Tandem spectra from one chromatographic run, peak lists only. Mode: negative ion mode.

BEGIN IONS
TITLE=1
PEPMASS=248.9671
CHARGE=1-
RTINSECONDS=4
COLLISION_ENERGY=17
248.9671 100
153.0110 1
175.0301 1
232.1211 1
END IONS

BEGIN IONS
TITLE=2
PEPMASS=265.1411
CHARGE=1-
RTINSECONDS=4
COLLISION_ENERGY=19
265.1402 100
198.0133 10
185.0280 6
206.9712 5
238.0225 5
232.0309 5
200.0062 5
136.9862 5
147.0019 4
202.9817 4
163.0614 4
223.0343 4
207.0700 3
154.9361 3
END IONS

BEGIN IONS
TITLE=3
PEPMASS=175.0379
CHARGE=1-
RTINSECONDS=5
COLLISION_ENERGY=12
175.0362 100
119.0137 20
101.0027 19
133.0263 11
128.9925 8
116.9974 7
101.9667 7
138.9299 6
115.9943 6
120.9366 6
102.9822 4
145.0269 4
134.9884 4
127.0171 3
END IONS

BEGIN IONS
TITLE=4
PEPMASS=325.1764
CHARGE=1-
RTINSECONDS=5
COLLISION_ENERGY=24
325.1766 100
183.0062 60
184.0107 10
238.0447 7
184.9994 6
183.9871 5
185.0141 4
130.9909 4
198.0287 4
119.0414 3
152.8791 3
266.1262 3
265.1396 3
239.0536 3
END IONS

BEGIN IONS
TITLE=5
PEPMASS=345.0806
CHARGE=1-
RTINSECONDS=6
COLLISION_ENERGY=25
248.9668 100
119.0110 30
101.0585 17
276.9808 13
246.0813 13
274.8724 12
110.0208 12
101.0199 11
304.9979 11
226.9933 10
309.0173 10
121.0053 10
143.0260 9
118.9908 8
END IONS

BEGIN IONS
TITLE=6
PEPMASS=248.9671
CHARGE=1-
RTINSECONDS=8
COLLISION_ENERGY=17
248.9671 100
119.0785 3
230.9874 1
229.9878 1
170.9864 1
END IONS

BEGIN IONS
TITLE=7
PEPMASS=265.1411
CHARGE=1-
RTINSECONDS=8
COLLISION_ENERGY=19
265.1406 100
207.0007 6
110.0242 5
192.9830 5
246.9720 4
179.0054 4
203.0130 4
171.0000 4
245.9933 3
208.0180 3
164.0421 3
130.0027 3
232.0628 3
178.9892 2
END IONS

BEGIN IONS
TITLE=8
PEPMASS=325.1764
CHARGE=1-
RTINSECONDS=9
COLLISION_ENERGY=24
325.1759 100
183.0078 54
183.9920 7
197.0194 7
134.0194 7
184.0126 6
225.0568 5
226.0627 5
238.0429 5
112.8918 3
185.0126 3
169.9950 3
125.0925 3
140.9887 3
END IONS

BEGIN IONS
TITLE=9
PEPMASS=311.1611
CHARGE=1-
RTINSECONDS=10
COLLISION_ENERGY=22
311.1593 100
183.0070 42
184.0137 19
185.0100 6
269.9925 5
294.9676 4
186.9906 4
146.9968 4
119.0478 3
187.9547 3
275.8295 3
185.9901 3
271.9975 2
244.9677 2
END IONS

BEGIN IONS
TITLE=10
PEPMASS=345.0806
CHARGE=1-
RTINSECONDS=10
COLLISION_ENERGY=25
248.9670 100
119.0132 98
291.0978 29
245.0937 25
121.0061 25
137.0098 22
273.0549 18
120.0139 17
221.0005 16
228.9860 16
246.0925 16
143.0428 16
248.9309 15
115.0492 14
END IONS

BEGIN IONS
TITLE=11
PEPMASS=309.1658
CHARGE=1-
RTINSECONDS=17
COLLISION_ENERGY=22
183.0068 100
309.1645 30
184.0135 27
197.0235 8
170.0001 5
199.1592 5
119.0468 3
198.0284 3
233.0950 3
159.0028 2
136.0510 2
251.1077 2
102.0212 2
239.0637 2
END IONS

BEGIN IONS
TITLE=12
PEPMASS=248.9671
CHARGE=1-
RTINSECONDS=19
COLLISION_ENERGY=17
248.9668 100
111.0318 1
205.0357 1
150.0178 1
END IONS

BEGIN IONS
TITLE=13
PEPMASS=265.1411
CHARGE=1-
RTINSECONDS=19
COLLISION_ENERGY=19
265.1413 100
101.0145 3
152.9876 3
246.9938 3
162.0860 3
246.0042 3
216.9854 3
111.0494 3
244.9454 2
226.9881 2
198.9931 2
221.0781 2
222.0521 2
197.0049 2
END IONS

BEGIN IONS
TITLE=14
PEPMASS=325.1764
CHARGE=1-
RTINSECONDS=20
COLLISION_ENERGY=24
325.1750 100
183.0081 54
184.0115 17
238.0445 11
185.0053 5
265.1036 4
211.0377 4
265.1442 3
198.9977 3
269.0084 3
119.0447 3
198.0284 3
266.9673 3
197.0131 3
END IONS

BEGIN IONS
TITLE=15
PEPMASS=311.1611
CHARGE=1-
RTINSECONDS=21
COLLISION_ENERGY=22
311.1578 100
183.0070 48
184.0084 11
197.0211 5
185.0034 5
183.9820 5
119.0447 5
274.8596 4
162.0112 4
194.0000 4
184.0422 3
132.9854 3
213.9878 3
121.9388 3
END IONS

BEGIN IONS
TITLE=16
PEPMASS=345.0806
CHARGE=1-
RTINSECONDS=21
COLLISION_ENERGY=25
248.9665 100
245.0873 43
119.0137 30
246.0900 19
292.8741 16
256.9420 15
278.9211 15
141.1248 14
119.9501 14
291.0874 13
123.8947 13
327.0354 11
316.9989 11
202.9919 10
END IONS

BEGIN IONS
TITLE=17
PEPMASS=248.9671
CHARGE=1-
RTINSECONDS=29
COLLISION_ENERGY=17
248.9664 100
210.9786 2
196.1057 1
182.9792 1
156.0042 1
END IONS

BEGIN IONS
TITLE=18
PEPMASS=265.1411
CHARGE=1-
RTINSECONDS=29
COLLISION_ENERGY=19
265.1409 100
112.0688 9
216.9712 6
101.0200 5
244.9744 5
182.9822 4
119.0117 4
137.0281 3
138.9922 3
108.9859 2
208.0744 2
221.0470 2
163.0535 2
160.9971 2
END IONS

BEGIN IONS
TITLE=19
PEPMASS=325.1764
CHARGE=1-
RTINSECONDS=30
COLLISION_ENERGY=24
325.1753 100
183.0062 57
184.0117 16
184.9969 5
119.0354 4
246.9932 4
119.0454 4
173.0152 4
253.0817 4
182.9634 3
196.9553 3
193.0361 3
111.0904 3
183.9789 3
END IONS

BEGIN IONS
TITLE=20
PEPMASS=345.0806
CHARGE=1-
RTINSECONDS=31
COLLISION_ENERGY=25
248.9653 100
119.0135 96
155.0052 16
328.9846 16
245.0962 16
345.0789 15
214.9857 13
278.9840 12
202.9748 12
123.8832 11
296.9868 11
104.9882 10
266.9786 10
305.9768 10
END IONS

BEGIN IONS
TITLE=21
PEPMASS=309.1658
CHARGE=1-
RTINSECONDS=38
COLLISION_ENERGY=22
183.0063 100
309.1664 44
184.0125 25
198.0283 8
274.8760 5
119.0456 4
182.9623 4
164.8941 4
146.0181 4
119.0132 3
242.9826 3
178.9893 3
189.0727 3
197.0189 3
END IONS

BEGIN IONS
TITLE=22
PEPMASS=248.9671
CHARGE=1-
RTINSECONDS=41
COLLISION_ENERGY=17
248.9674 100
208.9733 1
END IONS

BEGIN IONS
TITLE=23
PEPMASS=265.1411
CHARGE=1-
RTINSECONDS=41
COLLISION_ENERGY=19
265.1410 100
111.0016 6
224.0707 6
204.9858 4
168.0047 3
126.9990 3
178.1603 3
179.0844 3
181.9897 3
150.8762 3
156.9899 3
219.0381 2
139.9979 2
136.9942 2
END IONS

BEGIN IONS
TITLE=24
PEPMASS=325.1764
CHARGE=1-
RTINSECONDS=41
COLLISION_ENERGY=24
325.1765 100
183.0074 69
184.0092 13
238.0438 6
197.0247 6
265.1388 5
170.0086 4
169.9985 4
211.0421 3
185.0171 3
261.9785 3
102.0706 3
133.0253 3
198.9783 3
END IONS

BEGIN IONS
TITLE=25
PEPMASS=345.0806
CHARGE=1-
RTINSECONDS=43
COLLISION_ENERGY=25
119.0127 100
248.9635 71
248.9412 49
245.0883 29
120.0133 20
182.9963 17
159.0436 16
345.0787 15
243.0694 14
197.0098 14
137.0187 13
304.9901 12
232.9813 10
328.9770 10
END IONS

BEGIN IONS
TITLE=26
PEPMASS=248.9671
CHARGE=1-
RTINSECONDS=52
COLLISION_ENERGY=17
248.9669 100
209.0050 2
230.9767 2
233.0770 1
110.0499 1
225.9451 1
END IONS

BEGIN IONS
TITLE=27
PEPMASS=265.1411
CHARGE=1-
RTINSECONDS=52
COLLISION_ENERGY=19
265.1383 100
116.9929 15
216.9806 6
101.0200 6
223.1591 5
146.0218 4
216.0036 4
232.9069 4
193.1040 3
227.0090 3
185.0939 3
205.1204 2
160.9970 2
153.9889 2
END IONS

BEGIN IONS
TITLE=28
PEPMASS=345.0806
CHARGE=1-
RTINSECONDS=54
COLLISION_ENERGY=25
119.0118 100
248.9691 98
112.9959 35
306.9803 32
248.9503 30
246.0858 26
328.9789 25
304.9848 24
248.9154 21
160.0110 20
162.0138 20
121.0867 19
231.0015 15
276.9814 15
END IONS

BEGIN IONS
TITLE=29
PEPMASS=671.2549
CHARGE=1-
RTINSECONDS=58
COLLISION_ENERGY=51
412.9748 100
323.1308 87
366.9893 83
424.9772 73
270.9654 61
210.9866 60
273.1183 60
108.8950 59
280.9764 57
513.8845 57
205.9991 56
336.9232 55
389.9923 53
416.9713 53
END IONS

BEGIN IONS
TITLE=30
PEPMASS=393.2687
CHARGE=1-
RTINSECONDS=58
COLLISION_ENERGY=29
339.1873 100
356.9781 46
328.9886 45
325.9847 41
326.9913 38
170.9912 38
176.9937 37
316.9797 35
314.9804 34
290.9812 34
277.0023 31
353.9816 31
264.9854 31
229.9987 30
END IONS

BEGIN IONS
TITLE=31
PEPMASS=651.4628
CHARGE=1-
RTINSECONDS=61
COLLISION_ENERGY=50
181.0086 100
211.0540 86
257.1473 84
256.2326 82
223.0136 74
343.9287 68
137.0216 68
447.1265 65
269.0078 61
167.0620 60
255.2295 60
447.9808 60
383.0463 60
266.9782 60
END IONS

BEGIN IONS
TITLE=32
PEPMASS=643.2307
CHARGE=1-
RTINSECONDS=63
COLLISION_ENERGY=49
152.0459 100
381.1368 92
284.9774 69
152.0326 48
178.9633 41
328.9714 39
211.0458 34
249.0995 33
577.2027 32
210.0367 29
422.9702 28
278.9842 24
380.1697 23
379.1261 22
END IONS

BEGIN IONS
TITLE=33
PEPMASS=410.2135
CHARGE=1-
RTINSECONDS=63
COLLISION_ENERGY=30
374.2387 100
337.3416 26
374.1528 19
294.9799 11
323.9510 6
282.9751 6
381.8157 5
END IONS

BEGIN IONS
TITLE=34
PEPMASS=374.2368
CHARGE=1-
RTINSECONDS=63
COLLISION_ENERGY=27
374.2370 100
232.0997 3
124.0699 2
290.1778 1
100.0708 1
289.1769 1
189.0937 1
291.1649 1
171.0186 1
233.0933 1
308.9506 1
317.9936 1
147.0513 1
273.1556 1
END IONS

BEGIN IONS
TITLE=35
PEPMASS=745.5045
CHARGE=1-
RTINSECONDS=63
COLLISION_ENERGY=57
115.0714 100
279.2299 62
661.5051 58
140.9864 49
282.9475 46
599.9507 46
118.9847 43
662.5169 42
281.2457 42
293.1412 37
594.4571 36
595.3709 35
313.2110 34
663.5266 33
END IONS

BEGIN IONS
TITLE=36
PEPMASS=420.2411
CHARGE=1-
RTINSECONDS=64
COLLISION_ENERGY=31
374.2362 100
375.2392 27
376.2454 5
232.1017 3
END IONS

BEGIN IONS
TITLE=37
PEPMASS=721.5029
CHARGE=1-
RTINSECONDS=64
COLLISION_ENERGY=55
112.8907 100
115.0737 66
115.0609 61
450.9689 51
637.4744 51
313.1900 50
255.2258 43
570.4551 42
154.9838 41
450.9305 40
504.9663 40
435.2463 40
210.9924 38
492.9549 37
END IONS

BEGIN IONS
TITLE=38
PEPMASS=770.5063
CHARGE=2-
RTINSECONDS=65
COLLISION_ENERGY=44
115.0720 100
686.5106 78
199.1623 67
285.2150 52
236.0066 49
311.1636 49
361.9554 49
170.9959 45
342.9677 45
203.0412 42
204.9674 39
619.4470 36
140.9870 35
314.9832 35
END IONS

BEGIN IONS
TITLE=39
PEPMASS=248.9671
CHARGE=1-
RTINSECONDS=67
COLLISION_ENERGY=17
248.9668 100
148.0001 3
210.9771 2
154.9751 1
115.8787 1
204.9804 1
115.0606 1
162.1123 1
END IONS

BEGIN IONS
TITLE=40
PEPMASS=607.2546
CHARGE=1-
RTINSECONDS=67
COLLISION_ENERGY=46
211.0558 100
167.0654 80
137.0197 78
152.0445 33
197.0409 27
181.0059 25
592.2292 20
577.2082 17
182.0149 12
151.0386 12
380.1650 12
168.0659 10
363.1625 10
138.9976 9
END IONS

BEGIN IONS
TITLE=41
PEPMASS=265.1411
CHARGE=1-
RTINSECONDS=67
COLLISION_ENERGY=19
265.1425 100
118.9946 6
135.0254 5
108.9927 4
245.9769 3
207.0766 3
210.0569 3
205.0008 2
224.0859 2
154.9670 2
129.0199 2
114.9936 2
224.0494 2
106.0390 1
END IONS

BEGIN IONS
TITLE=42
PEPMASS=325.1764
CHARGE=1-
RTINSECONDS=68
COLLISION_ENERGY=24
325.1747 100
183.0070 62
184.0101 17
119.0474 9
185.0031 4
130.9812 4
281.9946 4
280.9597 4
249.0556 4
301.1838 4
306.9214 4
129.0120 3
240.9839 3
166.9671 3
END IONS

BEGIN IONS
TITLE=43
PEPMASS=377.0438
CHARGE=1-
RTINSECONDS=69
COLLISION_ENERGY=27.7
306.0627 100
182.9827 64
335.0113 46
161.0122 43
137.0309 39
211.9739 38
334.9859 38
229.9171 37
253.9982 36
336.0176 33
320.9258 33
279.9798 32
321.0128 32
260.0871 31
END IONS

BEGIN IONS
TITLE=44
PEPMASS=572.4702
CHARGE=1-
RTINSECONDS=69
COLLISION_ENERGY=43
125.0919 100
252.9945 89
125.0805 86
192.9891 86
179.0378 84
415.9053 73
320.9937 65
447.9557 63
406.9550 60
259.9816 60
157.0025 60
329.0014 60
128.9888 58
444.9612 58
END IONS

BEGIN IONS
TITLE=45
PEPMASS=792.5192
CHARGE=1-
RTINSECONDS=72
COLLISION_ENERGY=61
279.2265 100
255.2264 59
281.2413 29
280.2297 17
256.2290 11
168.0375 6
224.0623 5
282.2430 3
283.2548 3
152.9898 2
END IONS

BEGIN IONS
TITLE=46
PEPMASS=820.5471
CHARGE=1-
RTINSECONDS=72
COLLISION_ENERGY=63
279.2266 100
283.2578 49
281.2412 23
280.2302 22
284.2614 11
255.2260 9
168.0374 8
305.2395 6
224.0604 4
282.2440 4
306.2422 4
256.2297 3
307.2515 3
END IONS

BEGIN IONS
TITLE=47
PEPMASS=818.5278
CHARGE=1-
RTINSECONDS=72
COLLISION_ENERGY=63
279.2258 100
283.2573 31
305.2408 23
255.2251 23
280.2306 16
281.2418 15
168.0376 12
224.0631 7
256.2305 6
284.2581 4
303.2260 4
307.2516 3
304.2267 3
306.2295 3
END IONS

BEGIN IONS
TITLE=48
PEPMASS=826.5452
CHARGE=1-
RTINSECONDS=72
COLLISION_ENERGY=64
255.2251 100
279.2261 80
303.2253 53
305.2411 35
168.0375 23
256.2314 20
281.2417 17
283.2565 16
224.0635 12
259.2360 9
280.2303 8
304.2298 6
152.9910 6
306.2451 5
END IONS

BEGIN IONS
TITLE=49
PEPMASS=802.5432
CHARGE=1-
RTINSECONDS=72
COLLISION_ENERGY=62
279.2263 100
255.2257 68
281.2409 42
280.2290 19
168.0386 9
256.2299 8
282.2455 7
224.0618 5
303.2245 5
305.2401 4
257.2315 2
152.9884 2
304.2310 2
END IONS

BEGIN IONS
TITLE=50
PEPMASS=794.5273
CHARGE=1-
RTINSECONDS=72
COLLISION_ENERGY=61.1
281.2411 100
255.2255 67
279.2260 57
280.2285 20
282.2456 18
256.2304 13
168.0389 12
283.2545 10
224.0615 6
257.2338 4
305.2378 4
END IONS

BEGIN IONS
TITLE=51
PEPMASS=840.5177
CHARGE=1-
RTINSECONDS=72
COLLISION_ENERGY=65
255.2263 100
303.2243 49
283.2552 47
281.2412 38
279.2267 33
168.0389 25
224.0623 21
305.2416 13
256.2266 13
331.2607 12
329.2424 12
304.2284 9
259.2359 9
152.9921 7
END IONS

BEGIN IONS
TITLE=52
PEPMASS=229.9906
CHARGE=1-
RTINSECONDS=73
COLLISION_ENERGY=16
161.0114 100
229.9884 44
162.0151 38
119.0213 17
210.9909 16
178.9834 14
161.9801 14
147.0169 13
209.9862 12
141.0047 11
140.9760 9
130.0027 8
184.9564 8
134.9803 8
END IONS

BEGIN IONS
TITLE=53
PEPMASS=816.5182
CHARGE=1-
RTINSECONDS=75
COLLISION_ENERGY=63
255.2263 100
279.2259 78
305.2426 42
303.2263 39
281.2410 18
256.2305 17
283.2569 17
168.0381 15
280.2302 9
304.2296 7
306.2451 5
224.0590 5
152.9900 4
259.2338 4
END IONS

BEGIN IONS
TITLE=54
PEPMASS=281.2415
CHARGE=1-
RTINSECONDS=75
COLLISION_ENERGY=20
281.2401 100
148.9777 4
263.0222 3
238.0416 3
187.0177 2
152.9725 2
101.0515 2
267.0583 2
265.2433 2
152.0305 1
260.9922 1
222.9771 1
263.1973 1
263.2307 1
END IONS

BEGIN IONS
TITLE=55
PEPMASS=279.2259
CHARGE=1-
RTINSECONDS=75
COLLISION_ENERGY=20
279.2258 100
166.9716 3
186.9717 3
121.0585 3
189.9937 3
205.1154 3
171.9941 3
182.1213 2
173.9658 2
238.0148 2
177.9897 2
262.2097 2
268.0837 2
167.9991 1
END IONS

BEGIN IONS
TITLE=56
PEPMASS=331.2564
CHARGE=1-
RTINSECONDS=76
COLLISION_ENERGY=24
116.1547 100
240.9830 88
125.0874 87
196.1420 72
185.9865 66
125.0212 65
271.9800 58
306.9336 55
174.9797 51
120.0029 49
272.9680 47
311.9507 46
200.1047 43
127.0478 41
END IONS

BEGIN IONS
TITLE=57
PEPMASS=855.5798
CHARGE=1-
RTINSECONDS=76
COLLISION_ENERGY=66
283.2569 100
305.2402 67
284.2611 43
303.2256 23
168.0363 22
306.2431 20
304.2267 19
224.0503 15
279.2234 14
331.2588 13
225.0590 12
224.0645 11
149.0942 9
255.2258 8
END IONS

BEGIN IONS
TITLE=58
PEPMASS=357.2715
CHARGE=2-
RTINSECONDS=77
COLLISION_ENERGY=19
357.2721 100
152.0292 79
359.2845 76
151.0177 39
314.2852 26
320.9939 25
313.2795 20
249.0329 15
176.0263 15
152.0545 15
360.2913 15
153.0307 14
148.0372 13
160.9928 13
END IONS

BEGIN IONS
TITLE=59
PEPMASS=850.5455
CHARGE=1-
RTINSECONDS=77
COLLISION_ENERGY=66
255.2257 100
283.2581 92
303.2255 74
168.0360 62
279.2272 53
307.2541 44
224.0663 38
308.2592 37
305.2424 33
281.2430 32
259.2364 28
329.2388 24
306.2353 15
309.2700 15
END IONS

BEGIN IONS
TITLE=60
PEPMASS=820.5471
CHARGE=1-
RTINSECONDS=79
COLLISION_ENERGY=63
279.2275 100
283.2574 48
281.2409 32
280.2307 22
168.0388 15
305.2419 11
284.2610 7
282.2448 7
224.0622 7
255.2259 5
307.2567 4
306.2407 3
256.2283 2
308.2589 2
END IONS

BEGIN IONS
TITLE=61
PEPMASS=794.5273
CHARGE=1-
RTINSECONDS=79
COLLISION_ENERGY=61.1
281.2417 100
255.2258 69
279.2233 42
280.2261 16
282.2437 16
256.2299 13
168.0373 9
283.2561 8
224.0631 7
257.2325 4
282.1996 3
284.2478 3
169.0435 2
END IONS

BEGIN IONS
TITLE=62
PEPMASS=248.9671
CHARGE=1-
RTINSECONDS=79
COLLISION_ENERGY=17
248.9665 100
209.3257 2
158.9772 1
211.9042 1
END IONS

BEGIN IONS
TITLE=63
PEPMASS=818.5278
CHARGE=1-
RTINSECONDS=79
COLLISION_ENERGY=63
279.2264 100
283.2577 35
255.2261 26
305.2406 18
281.2419 17
280.2291 15
168.0379 14
224.0632 9
284.2614 4
256.2310 4
303.2234 3
282.2448 3
306.2396 3
307.2581 3
END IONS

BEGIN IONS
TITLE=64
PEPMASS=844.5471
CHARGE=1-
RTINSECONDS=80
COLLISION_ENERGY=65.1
283.2560 100
305.2408 56
303.2247 50
168.0377 32
284.2615 22
255.2254 14
304.2303 13
224.0607 13
281.2389 12
259.2368 9
331.2579 8
306.2491 6
256.2311 5
307.2582 4
END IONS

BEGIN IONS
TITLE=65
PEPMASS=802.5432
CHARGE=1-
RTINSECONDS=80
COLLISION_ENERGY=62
279.2247 100
255.2262 70
281.2416 56
303.2278 23
168.0355 22
256.2280 15
224.0623 14
280.2274 12
305.2402 7
282.2425 6
304.2305 5
121.9920 4
465.3300 4
210.2438 4
END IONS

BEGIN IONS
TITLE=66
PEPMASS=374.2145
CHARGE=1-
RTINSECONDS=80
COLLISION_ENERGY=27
152.0334 100
331.9859 90
243.9876 75
228.9069 65
178.9866 61
340.9705 59
316.1584 57
107.0570 57
291.1888 50
203.8209 49
195.9405 48
199.9816 46
290.1555 46
335.0115 44
END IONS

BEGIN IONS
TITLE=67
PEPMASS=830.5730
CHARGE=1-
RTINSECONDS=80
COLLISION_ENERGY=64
279.2269 100
283.2585 36
280.2299 30
281.2374 26
303.2239 12
168.0374 11
305.2402 11
284.2594 10
269.2393 9
304.2256 9
224.0590 7
282.2460 5
331.2533 5
255.2268 4
END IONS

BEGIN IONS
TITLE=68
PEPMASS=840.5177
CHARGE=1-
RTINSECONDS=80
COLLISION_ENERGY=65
255.2260 100
303.2257 52
168.0376 44
283.2525 33
281.2425 28
224.0637 23
279.2249 22
256.2282 20
305.2414 10
282.2446 9
329.2424 8
327.2231 8
152.9903 8
259.2355 7
END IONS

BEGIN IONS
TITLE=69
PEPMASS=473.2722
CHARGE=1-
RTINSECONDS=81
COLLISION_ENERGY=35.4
473.2728 100
205.1541 12
206.1551 5
457.2412 4
458.2455 3
185.1138 3
215.9134 2
286.6848 1
163.0713 1
267.1093 1
326.9949 1
268.1042 1
213.9864 1
189.1231 1
END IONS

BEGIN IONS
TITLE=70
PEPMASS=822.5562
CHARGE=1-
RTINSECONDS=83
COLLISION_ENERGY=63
279.2263 100
281.2404 85
283.2556 67
280.2289 28
284.2596 23
168.0377 21
282.2472 17
255.2267 16
303.2234 9
224.0599 8
285.2644 5
284.2249 5
307.2581 5
281.1900 4
END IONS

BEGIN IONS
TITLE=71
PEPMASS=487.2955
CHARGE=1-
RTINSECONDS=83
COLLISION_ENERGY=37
283.1039 100
284.1119 17
112.9824 10
161.9929 8
472.2345 6
364.9149 6
228.9760 6
452.3078 6
244.9949 6
324.9497 6
217.0178 6
381.9904 5
407.0121 5
302.9994 5
END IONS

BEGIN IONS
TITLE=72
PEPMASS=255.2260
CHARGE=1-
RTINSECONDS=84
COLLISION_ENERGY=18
255.2254 100
175.0382 17
128.9920 15
148.0120 9
160.9986 8
175.0120 7
188.9801 7
165.1233 7
151.0428 7
216.9813 7
191.0971 7
189.9763 7
137.0076 6
202.8329 5
END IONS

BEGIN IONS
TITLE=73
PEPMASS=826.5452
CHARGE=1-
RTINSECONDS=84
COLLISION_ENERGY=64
255.2276 100
303.2261 86
279.2261 83
305.2403 56
168.0376 51
283.2552 21
280.2291 21
224.0636 20
256.2297 17
304.2282 17
281.2386 15
259.2365 14
331.2553 13
282.2448 13
END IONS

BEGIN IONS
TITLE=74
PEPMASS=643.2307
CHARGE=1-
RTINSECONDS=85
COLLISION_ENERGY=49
517.4542 100
255.1490 61
466.9984 55
535.4632 54
312.0052 52
215.0025 50
141.0880 50
424.9778 48
487.9426 47
410.9616 46
353.0185 43
376.9669 43
467.9614 42
136.9982 42
END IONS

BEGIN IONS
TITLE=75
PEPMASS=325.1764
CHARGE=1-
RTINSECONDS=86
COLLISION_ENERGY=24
325.1757 100
183.0063 52
184.0133 10
238.0424 5
268.9793 5
119.0448 4
184.9844 4
182.9758 4
264.9908 3
140.9884 3
238.9830 3
134.0214 3
112.9810 3
135.0941 3
END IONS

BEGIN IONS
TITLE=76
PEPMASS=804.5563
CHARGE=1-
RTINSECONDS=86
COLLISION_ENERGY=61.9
281.2398 100
255.2261 58
279.2257 57
168.0360 36
282.2456 24
280.2311 18
256.2288 17
283.2485 13
303.2246 13
305.2384 9
269.2413 9
122.9781 7
224.0616 6
280.2015 6
END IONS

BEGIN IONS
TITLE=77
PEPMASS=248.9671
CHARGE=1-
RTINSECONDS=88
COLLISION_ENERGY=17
248.9672 100
135.0045 3
119.0089 2
101.0515 1
END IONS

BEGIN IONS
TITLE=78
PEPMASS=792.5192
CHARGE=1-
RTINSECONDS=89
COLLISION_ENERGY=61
279.2257 100
255.2273 73
281.2401 34
168.0379 22
280.2297 20
256.2298 9
224.0629 7
282.2451 6
169.0432 3
303.2279 2
END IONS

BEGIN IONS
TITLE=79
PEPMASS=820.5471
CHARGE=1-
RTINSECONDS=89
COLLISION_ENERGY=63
279.2260 100
168.0382 56
283.2582 46
280.2279 26
281.2411 26
284.2614 12
255.2258 11
224.0653 9
305.2394 6
282.2451 6
306.2426 5
169.0407 4
256.2330 4
307.2569 4
END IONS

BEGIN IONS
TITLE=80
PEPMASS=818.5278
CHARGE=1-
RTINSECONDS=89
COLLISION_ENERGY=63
279.2269 100
168.0375 52
283.2576 32
255.2269 28
305.2420 24
280.2285 18
281.2414 17
224.0630 6
284.2626 6
306.2442 6
256.2290 6
303.2213 4
304.2307 4
307.2551 3
END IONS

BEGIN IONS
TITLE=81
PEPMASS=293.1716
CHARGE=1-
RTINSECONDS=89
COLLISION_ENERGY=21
293.1719 100
183.0065 12
112.9823 9
221.1351 9
164.0019 8
185.9607 8
224.9897 7
148.0252 7
133.0171 6
251.0763 6
233.1879 6
277.2123 6
272.9916 5
244.9837 5
END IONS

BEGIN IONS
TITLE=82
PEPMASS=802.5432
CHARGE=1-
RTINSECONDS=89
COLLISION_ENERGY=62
279.2258 100
255.2257 68
281.2405 46
168.0384 40
303.2254 18
280.2306 12
304.2281 11
282.2459 10
256.2315 9
224.0650 7
305.2414 7
303.1944 6
259.2335 5
305.2214 5
END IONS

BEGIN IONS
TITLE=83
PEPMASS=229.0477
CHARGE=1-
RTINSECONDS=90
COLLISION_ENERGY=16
149.0922 100
150.0952 17
161.0081 3
151.0692 3
149.0446 3
169.9909 3
125.0565 2
209.9810 2
178.9911 2
180.9868 2
END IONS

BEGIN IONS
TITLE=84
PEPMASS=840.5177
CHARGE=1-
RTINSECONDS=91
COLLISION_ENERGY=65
168.0376 100
255.2261 97
303.2239 46
283.2558 44
279.2249 30
281.2397 21
224.0637 18
256.2288 14
305.2381 12
329.2383 11
259.2387 8
327.2256 6
303.1759 5
135.1070 5
END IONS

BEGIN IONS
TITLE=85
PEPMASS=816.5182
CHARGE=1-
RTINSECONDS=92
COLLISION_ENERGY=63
255.2263 100
279.2263 71
168.0384 58
303.2264 39
305.2385 30
256.2304 17
283.2559 12
304.2269 11
281.2413 11
224.0631 11
280.2296 6
306.2465 5
282.2462 5
259.2313 5
END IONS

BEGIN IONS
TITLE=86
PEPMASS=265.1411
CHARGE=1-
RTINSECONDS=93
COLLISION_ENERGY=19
265.1393 100
184.9750 3
142.9382 3
197.9875 3
179.0331 2
202.0060 2
216.9865 2
186.9197 2
225.9718 1
220.8969 1
221.1870 1
123.1635 1
158.9186 1
229.1045 1
END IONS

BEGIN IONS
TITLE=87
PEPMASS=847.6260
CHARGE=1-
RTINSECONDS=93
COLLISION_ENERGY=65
168.0382 100
283.2563 7
305.2415 6
169.0411 4
306.2430 4
284.2601 3
END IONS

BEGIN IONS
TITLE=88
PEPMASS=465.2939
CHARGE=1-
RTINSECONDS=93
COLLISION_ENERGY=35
465.2959 100
198.0120 7
273.0204 7
344.9841 7
255.9847 6
252.9716 6
428.9781 6
316.9710 6
421.3940 6
337.1706 6
449.0147 6
328.9504 6
378.9225 6
318.0000 5
END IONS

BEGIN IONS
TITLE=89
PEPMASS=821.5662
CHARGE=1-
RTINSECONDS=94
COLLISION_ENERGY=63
168.0384 100
279.2256 61
283.2575 45
281.2401 31
280.2292 27
284.2576 9
224.0614 6
282.2456 5
169.0419 5
255.2233 4
305.2425 3
307.2491 3
285.2605 3
306.2375 2
END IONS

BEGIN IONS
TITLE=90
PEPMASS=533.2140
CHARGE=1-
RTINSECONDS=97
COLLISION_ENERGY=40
189.0720 100
127.0363 91
145.0464 43
101.0570 32
128.0397 9
472.9839 8
145.0305 8
190.0733 6
520.5113 6
191.0778 5
352.9235 5
171.0502 5
106.9747 5
524.9470 4
END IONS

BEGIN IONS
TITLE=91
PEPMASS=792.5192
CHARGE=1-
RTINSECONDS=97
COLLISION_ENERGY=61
279.2256 100
255.2261 70
281.2404 40
168.0387 36
280.2284 22
256.2281 10
224.0628 6
282.2400 6
283.2567 4
169.0388 3
END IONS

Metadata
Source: Homo sapiens
MS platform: Agilent 6550 QTOF
Sample: method: HILIC negative mode; material: follicular fluid; fertility status: Control; sample source: Follicular fluid
Project: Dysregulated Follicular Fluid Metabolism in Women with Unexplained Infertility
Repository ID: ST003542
